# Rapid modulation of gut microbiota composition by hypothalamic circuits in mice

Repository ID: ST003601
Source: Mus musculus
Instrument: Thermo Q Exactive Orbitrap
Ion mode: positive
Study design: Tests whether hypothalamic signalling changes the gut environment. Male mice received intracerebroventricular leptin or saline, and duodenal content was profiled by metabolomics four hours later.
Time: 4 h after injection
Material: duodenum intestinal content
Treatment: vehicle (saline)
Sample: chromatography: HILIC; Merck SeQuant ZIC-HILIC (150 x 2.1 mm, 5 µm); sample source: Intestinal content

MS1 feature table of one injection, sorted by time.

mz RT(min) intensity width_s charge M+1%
74.0601 31.00 3.7e5 32 - -
72.0808 31.21 8.1e5 78 - -
108.0681 31.21 6.0e5 10 - -
88.0757 31.21 4.6e5 19 - -
84.0442 31.21 8.7e4 23 - -
81.0252 31.21 5.4e4 71 - -
104.1069 31.27 5.8e5 42 1 5
84.0807 31.48 1.5e6 97 - -
88.0756 31.48 5.1e5 32 - -
79.9898 31.48 4.0e5 29 - -
88.0393 31.54 1.0e6 280 - -
108.0682 31.54 6.1e5 61 - -
96.0637 31.54 4.2e5 45 - -
60.0810 31.54 3.4e5 35 - -
84.0442 31.54 8.8e4 19 - -
146.9803 31.59 1.3e6 81 - -
72.0808 31.59 9.0e5 26 - -
94.0525 31.59 4.6e5 58 - -
76.0393 31.59 3.2e5 45 - -
62.0603 31.59 2.0e5 52 - -
114.0621 31.59 5.0e4 61 - -
310.3101 31.59 2.8e4 29 - -
105.0424 31.64 1.0e6 19 - -
83.0806 31.75 1.8e5 35 - -
84.0442 31.86 1.0e5 32 - -
130.1590 31.91 1.2e6 58 - -
96.0637 31.91 4.0e5 32 - -
60.0810 31.97 3.2e5 23 - -
83.0807 32.18 1.5e5 32 - -
84.0807 32.23 1.5e6 32 - -
72.0808 32.23 8.9e5 39 - -
88.0757 32.23 5.2e5 32 - -
137.0457 32.23 4.9e5 68 - -
74.0601 32.23 3.6e5 61 - -
79.9898 32.29 3.8e5 29 - -
60.0447 32.40 3.7e5 48 - -
76.0393 32.40 2.9e5 13 - -
95.0635 32.40 5.4e4 119 - -
146.9803 32.45 1.3e6 32 - -
72.0808 32.45 8.8e5 13 - -
82.0481 32.45 7.5e5 103 - -
84.0443 32.45 9.9e4 23 - -
96.0636 32.50 4.4e5 26 - -
105.0425 32.61 7.3e5 19 - -
79.9898 32.67 4.4e5 23 - -
82.0526 32.67 7.9e4 68 - -
72.0808 32.72 8.4e5 26 - -
108.0682 32.72 6.1e5 29 - -
137.0457 32.72 4.5e5 26 - -
74.0601 32.72 3.7e5 19 - -
